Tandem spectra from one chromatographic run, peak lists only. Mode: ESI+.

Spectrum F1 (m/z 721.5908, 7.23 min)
579.536	20%
580.538	100%

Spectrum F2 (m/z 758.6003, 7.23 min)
184.073	5%
203.180	9%
269.228	6%
294.316	18%
307.299	12%
361.274	100%
385.274	5%
392.292	64%
413.306	6%
466.330	5%
611.540	25%
734.551	5%
752.559	32%

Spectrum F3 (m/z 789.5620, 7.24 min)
125.000	7%
184.073	100%
184.857	5%
184.962	5%
185.075	35%
525.373	5%
758.578	5%
787.104	22%

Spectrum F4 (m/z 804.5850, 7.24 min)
184.074	4%
652.532	22%
659.564	7%
757.507	18%
789.616	35%
793.555	20%
793.636	7%
800.559	100%
804.580	25%

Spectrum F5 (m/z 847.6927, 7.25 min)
184.074	46%
788.617	6%
789.619	85%
814.633	100%

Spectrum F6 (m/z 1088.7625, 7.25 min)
184.073	11%
788.617	5%
789.619	66%
814.632	27%
847.666	15%
1088.767	100%

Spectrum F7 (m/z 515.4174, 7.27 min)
143.018	11%
149.024	34%
301.142	100%
329.221	7%
515.411	5%

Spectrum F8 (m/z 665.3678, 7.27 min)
143.017	28%
215.144	8%
271.208	6%
279.113	8%
297.123	4%
301.142	64%
329.213	48%
335.176	8%
347.228	5%
515.410	100%
532.442	21%
567.266	18%
605.318	30%
623.321	52%
665.377	16%

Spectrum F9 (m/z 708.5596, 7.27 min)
88.114	5%
143.016	4%
159.082	6%
215.144	13%
271.207	10%
279.116	10%
297.130	4%
301.141	36%
310.283	4%
329.215	29%
335.176	9%
363.289	13%
515.410	100%
532.444	19%
567.263	30%
605.312	44%
623.327	59%
665.356	6%
665.383	14%
665.628	40%
708.560	29%

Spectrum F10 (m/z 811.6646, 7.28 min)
146.981	5%
184.074	89%
605.554	11%
606.553	5%
623.324	4%
627.537	5%
628.535	18%
633.525	6%
731.493	20%
742.538	44%
752.527	29%
774.547	100%
774.644	43%

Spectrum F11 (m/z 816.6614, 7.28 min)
184.074	68%
185.077	17%
186.078	7%
628.536	7%
752.526	12%
774.543	9%
811.615	100%

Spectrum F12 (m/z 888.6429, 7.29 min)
184.074	18%
862.632	17%
864.647	100%
888.652	11%

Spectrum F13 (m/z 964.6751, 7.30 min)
184.074	12%
862.629	5%
864.647	27%
888.646	8%
964.680	100%

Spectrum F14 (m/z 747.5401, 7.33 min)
605.551	43%
606.553	100%

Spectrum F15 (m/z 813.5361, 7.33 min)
184.074	53%
805.678	100%

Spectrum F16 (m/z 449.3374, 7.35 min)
59.063	86%
301.139	5%
413.269	100%
449.338	21%

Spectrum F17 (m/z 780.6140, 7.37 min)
184.073	15%
385.269	11%
392.292	4%
632.565	8%
639.569	56%
733.513	4%
756.571	4%
773.598	8%
773.648	4%
776.611	100%

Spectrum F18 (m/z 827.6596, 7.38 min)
184.073	19%
639.569	19%
776.611	18%
780.588	23%
802.555	4%
802.632	100%
827.661	40%

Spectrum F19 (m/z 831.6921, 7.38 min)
184.073	26%
639.572	3%
644.598	2%
768.584	3%
776.607	3%
780.589	4%
802.631	22%
827.571	3%
827.657	16%
831.693	100%

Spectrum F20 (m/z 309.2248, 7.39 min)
57.034	4%
59.051	62%
127.092	11%
175.137	25%
309.229	100%

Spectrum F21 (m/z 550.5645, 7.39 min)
252.271	5%
253.271	11%
254.274	5%
264.270	62%
265.272	100%
266.277	47%
282.281	8%
283.282	17%
284.284	8%
532.536	20%

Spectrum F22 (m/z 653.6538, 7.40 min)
88.114	17%
223.052	6%
271.207	6%
279.114	21%
335.178	10%
550.549	7%
604.504	9%
605.317	100%
605.514	8%
653.654	34%

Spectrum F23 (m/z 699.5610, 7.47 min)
59.063	13%
579.533	6%
601.516	8%
639.493	1%
699.564	100%

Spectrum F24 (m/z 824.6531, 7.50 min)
184.074	31%
683.589	16%
748.528	4%
748.619	100%
760.583	20%
762.600	39%
818.564	18%
818.660	80%

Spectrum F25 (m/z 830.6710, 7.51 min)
184.074	9%
385.275	5%
683.586	9%
748.622	18%
760.592	5%
762.597	8%
772.617	22%
774.545	9%
818.659	17%
824.642	100%

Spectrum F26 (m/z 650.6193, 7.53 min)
59.063	23%
287.237	3%
313.275	5%
574.550	5%
614.549	64%
617.513	29%
650.620	100%

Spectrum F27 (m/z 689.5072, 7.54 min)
339.291	11%
439.201	20%
495.266	100%
551.326	91%
607.386	97%
663.450	81%
667.461	12%
667.513	4%
684.551	19%
689.509	34%

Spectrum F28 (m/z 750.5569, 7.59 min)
88.113	10%
666.495	2%
666.641	3%
683.502	1%
685.437	21%
726.541	5%
748.167	1%
750.558	100%

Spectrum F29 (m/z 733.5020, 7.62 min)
496.269	6%
497.272	8%
550.554	5%
553.336	9%
565.555	100%
568.574	5%
592.572	32%
609.396	9%
665.498	57%
701.413	6%
706.570	79%
733.504	10%

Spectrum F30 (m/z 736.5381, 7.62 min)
74.098	4%
184.073	10%
340.291	5%
341.292	5%
565.555	79%
568.567	7%
592.571	56%
609.400	7%
665.448	9%
665.491	35%
701.415	8%
706.571	64%
733.581	100%

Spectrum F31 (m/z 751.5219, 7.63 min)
88.114	50%
89.118	6%
184.073	7%
553.337	5%
565.553	53%
592.571	38%
609.403	5%
663.454	6%
665.490	33%
706.571	48%
733.504	9%
733.589	54%
736.555	100%

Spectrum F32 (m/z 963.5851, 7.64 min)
184.074	18%
685.432	19%
813.685	100%
866.660	61%
963.588	12%

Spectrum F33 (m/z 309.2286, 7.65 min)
149.024	57%
150.026	71%
151.029	100%
206.087	6%
207.093	13%
281.165	7%

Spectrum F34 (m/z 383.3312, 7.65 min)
59.064	2%
116.081	3%
149.022	39%
150.025	49%
151.028	49%
157.101	2%
163.152	4%
205.085	3%
206.093	2%
207.094	10%
247.246	4%
281.170	7%
281.189	3%
301.141	44%
309.193	8%
309.227	2%
309.237	3%
383.331	100%

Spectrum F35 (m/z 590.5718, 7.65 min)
133.088	8%
149.026	8%
150.027	17%
151.029	19%
195.122	30%
207.092	6%
301.142	38%
309.229	6%
383.331	100%
391.338	4%
590.569	78%

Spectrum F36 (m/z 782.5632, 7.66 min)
339.290	10%
392.293	5%
641.585	100%
730.575	23%

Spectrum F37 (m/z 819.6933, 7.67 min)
184.073	9%
627.536	4%
629.544	10%
750.577	5%
753.539	16%
790.630	13%
809.649	23%
812.614	100%

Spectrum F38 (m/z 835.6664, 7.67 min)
184.073	12%
629.545	3%
652.596	7%
750.580	3%
753.534	6%
761.587	3%
776.589	14%
790.630	5%
809.646	11%
812.612	49%
819.666	50%
835.658	100%

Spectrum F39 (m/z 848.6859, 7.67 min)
184.073	11%
651.532	12%
652.597	14%
776.588	26%
790.628	52%
792.550	12%
809.649	5%
812.614	27%
819.658	29%
835.662	100%

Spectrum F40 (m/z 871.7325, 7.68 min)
184.073	13%
651.535	21%
652.601	8%
776.594	18%
790.631	90%
792.557	13%
812.612	19%
813.683	12%
819.662	24%
835.660	100%
848.643	55%

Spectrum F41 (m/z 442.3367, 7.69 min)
59.052	15%
149.024	100%
175.134	6%
219.061	5%
233.175	4%
251.186	4%
279.103	5%
279.148	4%
366.264	49%
425.309	19%
442.339	7%

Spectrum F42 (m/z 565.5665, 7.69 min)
59.062	5%
149.023	100%
175.132	13%
233.179	7%
251.187	4%
279.096	7%
281.297	8%
282.276	23%
282.296	8%
299.317	7%
309.231	7%
309.328	8%
309.343	7%
310.315	19%
327.328	5%
327.346	5%
366.218	8%
366.261	79%
366.286	6%
366.308	9%
407.268	5%
425.304	25%
425.327	13%
442.338	51%
442.386	5%
448.522	5%
448.830	5%
565.562	98%

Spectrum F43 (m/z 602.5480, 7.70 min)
250.249	7%
264.269	29%
282.280	6%
301.142	100%
302.146	21%
562.555	48%
565.568	18%
579.293	5%
579.535	24%
580.297	5%
580.546	28%
602.544	81%

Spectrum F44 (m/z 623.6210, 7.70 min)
59.064	6%
264.270	15%
301.141	52%
302.138	5%
302.155	6%
562.554	37%
565.569	9%
579.293	10%
579.537	18%
580.544	13%
580.574	5%
602.551	100%
623.624	16%

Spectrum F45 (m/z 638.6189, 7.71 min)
59.063	6%
271.243	5%
289.252	16%
301.141	4%
313.274	73%
314.277	5%
363.290	62%
562.559	10%
601.515	70%
602.547	16%
603.516	5%
619.533	46%
621.541	6%
636.557	100%

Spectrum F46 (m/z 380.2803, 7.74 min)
102.129	69%
149.024	12%
301.143	100%

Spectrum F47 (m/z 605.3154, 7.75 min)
264.269	100%
271.206	4%
279.116	12%
282.279	24%
301.142	11%
335.179	9%
413.267	50%
478.395	15%
534.523	47%
552.534	74%
605.315	91%

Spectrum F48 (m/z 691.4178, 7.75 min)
285.219	7%
301.139	24%
341.303	42%
359.260	9%
413.265	70%
534.526	6%
552.533	8%
605.317	24%
605.492	4%
625.517	10%
641.510	100%
643.529	14%
660.551	51%
691.421	16%

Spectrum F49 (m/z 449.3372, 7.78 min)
59.063	100%
337.214	12%
449.337	20%

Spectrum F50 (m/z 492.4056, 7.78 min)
102.128	34%
149.025	4%
317.122	12%
337.211	25%
449.337	100%
475.308	7%

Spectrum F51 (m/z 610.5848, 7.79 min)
313.275	100%
551.507	90%
586.536	24%

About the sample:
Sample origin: Mus musculus
Sample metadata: time: 1 year old; sex: female; genotype: ABCA1/ABCG1 double knockout, macrophage specific (LysM Cre); method: QTOF positive mode; material: retinal tissue
Title: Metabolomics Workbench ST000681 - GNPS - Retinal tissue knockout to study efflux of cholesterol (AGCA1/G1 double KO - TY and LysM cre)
